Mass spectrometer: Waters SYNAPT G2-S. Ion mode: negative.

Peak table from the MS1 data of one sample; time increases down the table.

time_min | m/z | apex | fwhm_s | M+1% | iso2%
11.30 | 866.498 | 1.3e2 | 6 | - | -
11.30 | 865.504 | 1.2e2 | 7 | - | -
11.31 | 327.183 | 3.0e2 | 8 | - | -
11.31 | 353.033 | 2.2e2 | 22 | - | -
11.31 | 290.859 | 1.7e2 | 12 | - | -
11.31 | 280.908 | 1.2e2 | 7 | - | -
11.33 | 353.165 | 3.1e2 | 10 | - | -
11.33 | 335.190 | 3.0e2 | 9 | - | -
11.33 | 325.108 | 2.1e2 | 18 | - | -
11.33 | 308.195 | 2.1e2 | 10 | - | -
11.33 | 144.046 | 1.7e2 | 18 | - | -
11.33 | 397.332 | 1.6e2 | 7 | - | -
11.35 | 297.243 | 2.0e2 | 43 | - | -
11.35 | 423.985 | 1.5e2 | 9 | - | -
11.38 | 297.155 | 3.0e2 | 10 | - | -
11.38 | 776.491 | 2.7e2 | 15 | - | -
11.38 | 348.894 | 2.3e2 | 26 | - | -
11.38 | 196.984 | 2.2e2 | 15 | - | -
11.38 | 254.809 | 2.2e2 | 15 | - | -
11.38 | 349.205 | 1.5e2 | 7 | - | -
11.39 | 552.855 | 2.3e2 | 13 | - | -
11.39 | 400.907 | 2.3e2 | 35 | - | -
11.39 | 361.168 | 2.2e2 | 7 | - | -
11.39 | 416.878 | 2.1e2 | 7 | - | -
11.39 | 805.615 | 1.8e2 | 29 | - | -
11.41 | 440.952 | 2.2e2 | 33 | - | -
11.41 | 439.958 | 1.9e2 | 8 | - | -
11.41 | 449.310 | 1.5e2 | 23 | - | -
11.41 | 259.995 | 1.5e2 | 17 | - | -
11.43 | 668.510 | 2.8e2 | 11 | - | -
11.43 | 184.916 | 1.2e2 | 10 | - | -
11.45 | 374.818 | 1.8e2 | 13 | - | -
11.45 | 128.960 | 1.6e2 | 16 | - | -
11.45 | 145.924 | 1.5e2 | 8 | - | -
11.45 | 395.160 | 1.4e2 | 10 | - | -
11.46 | 235.100 | 2.2e2 | 7 | - | -
11.46 | 409.143 | 2.1e2 | 15 | - | -
11.46 | 341.003 | 1.8e2 | 22 | - | -
11.48 | 709.559 | 1.9e2 | 23 | - | -
11.48 | 735.499 | 1.4e2 | 8 | - | -
